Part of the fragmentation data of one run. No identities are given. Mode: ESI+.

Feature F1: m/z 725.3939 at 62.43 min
333.322:27.0%,340.003:22.6%,351.320:100.0%,707.226:4.2%,708.321:47.9%

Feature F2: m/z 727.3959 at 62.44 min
333.380:34.1%,334.366:22.6%,340.132:21.2%,342.101:22.3%,351.387:100.0%,352.393:72.0%,668.664:11.4%,708.175:19.8%,709.519:30.1%,710.462:99.2%

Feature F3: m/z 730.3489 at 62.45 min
184.027:6.9%,339.251:30.4%,340.279:22.7%,364.289:23.5%,365.312:15.1%,392.274:100.0%,393.305:91.2%,633.529:6.7%,712.743:8.4%,713.750:52.3%

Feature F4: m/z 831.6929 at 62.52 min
184.025:100.0%,668.825:3.9%,669.786:21.6%,690.642:10.7%,707.722:2.3%,708.723:5.5%,772.735:2.6%,787.804:4.0%,788.690:48.7%,813.773:38.2%

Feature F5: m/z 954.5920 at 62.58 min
760.840:20.3%,869.725:32.9%,872.864:49.7%,894.623:100.0%,895.763:31.4%,896.665:13.9%,918.688:35.3%,936.107:45.6%,936.985:58.8%,937.889:19.1%

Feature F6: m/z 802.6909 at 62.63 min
184.011:100.0%,184.994:12.8%,603.675:2.1%,661.706:15.2%,759.617:10.5%,783.835:4.3%,784.784:11.9%

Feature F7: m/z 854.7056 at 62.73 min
146.982:4.0%,184.073:32.8%,185.077:2.2%,649.634:2.1%,670.609:11.1%,671.613:100.0%,794.602:4.3%,795.606:68.7%,811.556:2.8%

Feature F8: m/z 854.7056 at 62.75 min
183.953:2.5%,655.651:6.3%,671.743:2.3%,794.627:9.6%,795.687:100.0%,796.746:4.9%,811.577:3.7%,836.741:5.2%,837.739:2.0%

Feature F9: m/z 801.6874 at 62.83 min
184.033:100.0%,184.996:3.1%,660.700:14.6%,783.803:11.3%

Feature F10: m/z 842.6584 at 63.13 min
183.992:100.0%,518.257:2.3%,657.628:16.0%,680.802:4.0%,782.740:3.9%,783.667:8.2%,784.793:4.2%,799.725:2.9%,824.154:2.8%,824.885:5.3%

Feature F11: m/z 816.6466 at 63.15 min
184.017:100.0%,185.036:15.4%,186.032:2.8%,632.702:8.6%,719.654:2.5%,757.722:2.7%,758.699:6.0%,759.738:8.2%,799.886:7.5%,800.875:2.8%

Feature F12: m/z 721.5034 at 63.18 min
125.000:2.1%,184.073:100.0%,185.077:11.2%

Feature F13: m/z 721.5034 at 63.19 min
183.965:100.0%,185.001:12.0%,580.714:7.7%,597.592:8.4%,660.851:5.8%,661.578:15.0%,663.768:8.9%,702.818:13.7%,703.705:34.1%,704.733:8.6%

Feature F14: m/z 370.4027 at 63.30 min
194.985:8.9%,289.026:2.6%,295.070:3.9%,310.352:3.2%,311.138:2.7%,328.971:20.4%,338.403:28.8%,352.381:100.0%,353.197:23.6%

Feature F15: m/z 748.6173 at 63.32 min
183.990:100.0%,184.908:3.4%,364.258:13.5%,385.274:5.6%,563.608:3.3%,607.666:8.5%,705.581:2.1%,730.716:6.1%

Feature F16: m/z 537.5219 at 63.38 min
99.029:13.3%,126.993:15.9%,141.007:20.0%,155.053:22.0%,169.069:16.8%,225.144:38.4%,239.179:22.1%,263.224:36.4%,281.215:100.0%,297.248:43.7%

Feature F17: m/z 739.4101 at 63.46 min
339.942:25.9%,347.314:28.7%,365.348:100.0%,592.586:7.3%,618.667:10.3%,619.635:30.1%,640.639:10.6%,641.597:15.2%,720.784:7.5%,722.200:53.0%

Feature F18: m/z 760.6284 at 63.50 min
149.045:11.2%,184.073:100.0%,221.085:9.3%,281.052:17.0%,282.052:8.3%,283.049:9.2%,299.062:10.6%,341.018:8.3%,417.035:9.5%,619.603:9.3%

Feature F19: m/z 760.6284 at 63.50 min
184.074:22.3%,281.070:40.2%,282.071:16.7%,283.077:24.2%,429.138:14.7%,431.162:24.0%,503.184:19.4%,504.264:20.0%,505.172:47.9%,619.678:100.0%

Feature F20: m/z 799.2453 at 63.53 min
184.006:64.3%,657.729:14.3%,658.720:13.9%,738.625:10.3%,739.626:100.0%,740.733:18.5%,755.720:13.4%,756.688:8.9%,780.800:23.6%,781.751:29.8%

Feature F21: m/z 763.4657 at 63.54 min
184.046:29.9%,283.146:26.7%,284.054:17.5%,322.034:24.8%,389.462:43.9%,407.498:100.0%,506.194:28.4%,507.180:23.7%,508.176:25.6%,746.544:21.7%

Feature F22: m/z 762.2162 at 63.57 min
149.045:11.7%,184.073:100.0%,185.077:13.4%,281.051:11.5%,282.052:7.7%,283.049:14.8%,301.060:9.9%,343.015:10.0%,357.067:8.9%,417.035:9.5%

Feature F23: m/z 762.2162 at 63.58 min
184.000:55.4%,281.021:50.1%,281.988:43.2%,282.987:80.7%,431.092:54.4%,432.095:30.0%,505.109:75.6%,506.099:56.8%,507.108:77.9%,620.642:100.0%

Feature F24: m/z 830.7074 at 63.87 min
183.980:26.4%,470.355:2.9%,668.720:16.0%,687.689:6.4%,688.877:14.1%,689.667:100.0%,707.632:3.9%,771.571:6.1%,787.600:48.8%,812.769:6.2%

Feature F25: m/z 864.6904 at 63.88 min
146.982:5.1%,184.073:15.3%,641.643:0.6%,659.588:0.7%,680.631:6.1%,681.637:24.7%,804.625:1.8%,805.628:10.4%,864.689:100.0%

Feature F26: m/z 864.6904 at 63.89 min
184.025:2.2%,681.753:6.6%,782.766:2.0%,804.770:32.3%,805.736:100.0%

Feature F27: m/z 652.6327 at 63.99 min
284.271:2.2%,634.741:100.0%,635.560:8.9%

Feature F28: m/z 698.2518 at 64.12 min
149.045:40.8%,207.032:23.4%,221.084:100.0%,225.043:55.9%,239.095:27.8%,281.051:39.6%,295.103:37.0%,299.062:27.3%,311.295:29.3%,679.680:45.2%

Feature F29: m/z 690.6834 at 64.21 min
184.090:12.3%,439.297:6.8%,453.332:13.0%,565.397:100.0%,579.426:45.2%,630.707:13.9%,632.729:22.6%,672.182:12.2%,672.806:46.0%,673.645:23.2%

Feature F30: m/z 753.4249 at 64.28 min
339.993:21.1%,361.347:35.9%,379.393:100.0%,735.406:7.6%,736.368:27.3%

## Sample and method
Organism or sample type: Homo sapiens
MS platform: LTQ Orbitrap Velos
Preparation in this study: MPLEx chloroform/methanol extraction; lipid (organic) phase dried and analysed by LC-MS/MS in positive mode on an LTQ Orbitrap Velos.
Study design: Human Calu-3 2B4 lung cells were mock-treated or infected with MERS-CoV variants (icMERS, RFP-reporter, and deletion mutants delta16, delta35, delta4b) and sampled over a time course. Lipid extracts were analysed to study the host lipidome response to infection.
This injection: time: 0 hours; method: lipidomics, positive mode; material: Calu-3 2B4 cells; treatment: MERS-CoV expressing RFP infection
Title: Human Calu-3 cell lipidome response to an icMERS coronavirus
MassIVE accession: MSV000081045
